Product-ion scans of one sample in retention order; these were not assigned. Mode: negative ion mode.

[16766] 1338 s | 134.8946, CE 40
STRONG | 134.895
WEAK | 90.924; 99.926

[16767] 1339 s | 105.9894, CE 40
STRONG | 59.996; 60.181; 68.506; 71.639; 76.501; 78.959; 82.307

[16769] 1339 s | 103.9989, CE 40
STRONG | 51.789; 77.611; 82.711; 84.622

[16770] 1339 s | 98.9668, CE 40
STRONG | 63.882

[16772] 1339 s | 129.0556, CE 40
STRONG | 63.478; 74.927; 77.914; 80.837; 87.456

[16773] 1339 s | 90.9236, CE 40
STRONG | 74.991; 90.924
WEAK | 59.967

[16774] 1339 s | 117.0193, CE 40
STRONG | 99.926

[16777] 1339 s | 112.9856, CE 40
STRONG | 68.996
WEAK | 112.986

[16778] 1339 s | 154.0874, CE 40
STRONG | 61.988; 85.004; 88.000; 127.026; 154.087
WEAK | 50.917; 51.012; 66.010; 102.031; 127.076

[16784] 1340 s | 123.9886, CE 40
STRONG | 53.322; 56.608; 64.209; 68.899; 70.590; 91.614

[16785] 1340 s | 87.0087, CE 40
STRONG | 63.774; 87.009

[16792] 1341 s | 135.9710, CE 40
STRONG | 109.942; 135.971
WEAK | 51.707; 55.493; 103.197

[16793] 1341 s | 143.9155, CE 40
STRONG | 50.496; 99.926

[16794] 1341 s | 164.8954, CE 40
STRONG | 121.029; 149.009; 164.896
WEAK | 74.991; 91.022; 104.922; 136.053; 147.893; 153.149

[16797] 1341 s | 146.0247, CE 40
STRONG | 53.650; 64.072; 67.723; 88.476; 109.472; 111.304; 146.025

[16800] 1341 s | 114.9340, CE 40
STRONG | 97.931; 114.934
WEAK | 71.050

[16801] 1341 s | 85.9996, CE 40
STRONG | 86.000
WEAK | 59.908; 66.776

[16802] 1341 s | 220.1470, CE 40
STRONG | 205.124; 220.148
WEAK | 55.036; 55.039; 55.047; 148.053

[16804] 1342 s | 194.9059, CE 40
STRONG | 135.009; 177.895; 181.002
WEAK | 107.013; 116.928; 117.929; 125.024; 153.019; 160.893; 178.903

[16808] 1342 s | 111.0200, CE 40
STRONG | 65.998; 87.914; 111.020

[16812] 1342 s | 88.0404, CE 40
STRONG | 57.623; 71.393; 88.041

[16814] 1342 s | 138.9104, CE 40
STRONG | 115.921; 138.910
WEAK | 109.025

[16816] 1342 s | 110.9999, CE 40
STRONG | 65.999; 111.000

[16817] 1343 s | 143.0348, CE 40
STRONG | 50.786; 57.107; 73.919; 98.534; 108.590; 120.297; 120.765; 124.573

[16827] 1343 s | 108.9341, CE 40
STRONG | 79.016; 90.923; 91.981; 105.116

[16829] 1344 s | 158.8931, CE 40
STRONG | 158.893
WEAK | 92.996; 112.126; 113.097; 141.890

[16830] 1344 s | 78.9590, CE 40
STRONG | 78.919; 78.959; 78.967

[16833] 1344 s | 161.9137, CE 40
STRONG | 115.921
WEAK | 161.914

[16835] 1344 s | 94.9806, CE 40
STRONG | 77.970
WEAK | 55.615; 57.770

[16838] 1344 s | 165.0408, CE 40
STRONG | 121.029; 149.009; 165.042
WEAK | 74.991; 91.094; 120.837; 137.823; 147.893

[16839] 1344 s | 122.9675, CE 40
STRONG | 55.901; 78.959

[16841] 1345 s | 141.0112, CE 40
STRONG | 111.491; 120.523; 128.104; 141.011

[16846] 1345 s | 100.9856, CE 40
STRONG | 56.995; 60.993

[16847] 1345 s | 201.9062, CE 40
STRONG | 116.929
WEAK | 99.926

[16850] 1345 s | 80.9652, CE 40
STRONG | 80.965
WEAK | 78.959

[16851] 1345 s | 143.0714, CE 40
STRONG | 70.667; 87.541; 106.128; 125.782; 135.881

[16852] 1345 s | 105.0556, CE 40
STRONG | 53.699; 59.908; 64.778; 66.675; 70.977; 98.813

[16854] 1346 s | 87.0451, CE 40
STRONG | 87.045
WEAK | 51.606; 56.728; 57.187; 65.331; 65.406; 71.660

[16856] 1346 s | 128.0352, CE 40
STRONG | 75.484; 84.717; 106.011; 112.501; 128.036

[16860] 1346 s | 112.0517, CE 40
STRONG | 73.458; 112.052
WEAK | 79.795

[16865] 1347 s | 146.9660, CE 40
STRONG | 61.988
WEAK | 52.653; 56.693; 61.374; 69.804; 93.461; 98.728; 127.542; 127.717

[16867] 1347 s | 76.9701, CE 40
STRONG | 76.970
WEAK | 59.967; 59.985; 60.955

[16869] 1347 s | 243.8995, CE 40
STRONG | 61.988; 197.907; 243.900
WEAK | 77.002; 138.020

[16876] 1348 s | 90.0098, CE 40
STRONG | 90.010
WEAK | 56.875; 62.394; 73.584; 78.892; 82.593

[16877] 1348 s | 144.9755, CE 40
STRONG | 77.942; 88.149; 97.247; 107.565

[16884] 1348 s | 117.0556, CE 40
STRONG | 99.926

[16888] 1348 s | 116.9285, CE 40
STRONG | 100.926
WEAK | 96.311

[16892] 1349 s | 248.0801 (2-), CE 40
STRONG | 61.988; 184.002; 248.080
WEAK | 55.032; 62.178; 71.937; 79.958; 87.927; 176.995; 180.207; 184.505; 212.569; 279.270; 412.305

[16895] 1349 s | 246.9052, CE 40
STRONG | 246.906
WEAK | 68.577; 71.357; 109.754; 217.400

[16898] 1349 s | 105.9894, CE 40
STRONG | 54.000; 59.996; 64.954; 78.959

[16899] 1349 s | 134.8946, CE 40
STRONG | 134.895
WEAK | 65.960; 90.923

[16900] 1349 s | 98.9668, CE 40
STRONG | 50.248; 54.146; 58.499; 64.632; 65.001; 89.556

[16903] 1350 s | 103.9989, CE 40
STRONG | 55.204; 60.009; 61.307; 78.153; 79.984; 101.401

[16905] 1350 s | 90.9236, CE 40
STRONG | 74.991; 90.924
WEAK | 59.967

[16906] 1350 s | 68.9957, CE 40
STRONG | 68.996
WEAK | 52.428; 55.815; 63.224

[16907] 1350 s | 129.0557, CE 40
STRONG | 61.815; 67.693; 96.950

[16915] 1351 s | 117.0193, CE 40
STRONG | 99.926

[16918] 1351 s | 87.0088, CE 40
STRONG | 58.739; 58.865

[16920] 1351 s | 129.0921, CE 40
STRONG | 129.092
WEAK | 74.995

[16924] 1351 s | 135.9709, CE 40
STRONG | 109.942; 126.093; 135.971

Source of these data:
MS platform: Thermo Q Exactive HF-X Orbitrap
Sample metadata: run type: pooled QC; method: negative ion data-dependent MS/MS; material: Blood (serum); chromatography: HILIC; SeQuant ZIC- pHILIC (150 x 2.1mm,5um)
Data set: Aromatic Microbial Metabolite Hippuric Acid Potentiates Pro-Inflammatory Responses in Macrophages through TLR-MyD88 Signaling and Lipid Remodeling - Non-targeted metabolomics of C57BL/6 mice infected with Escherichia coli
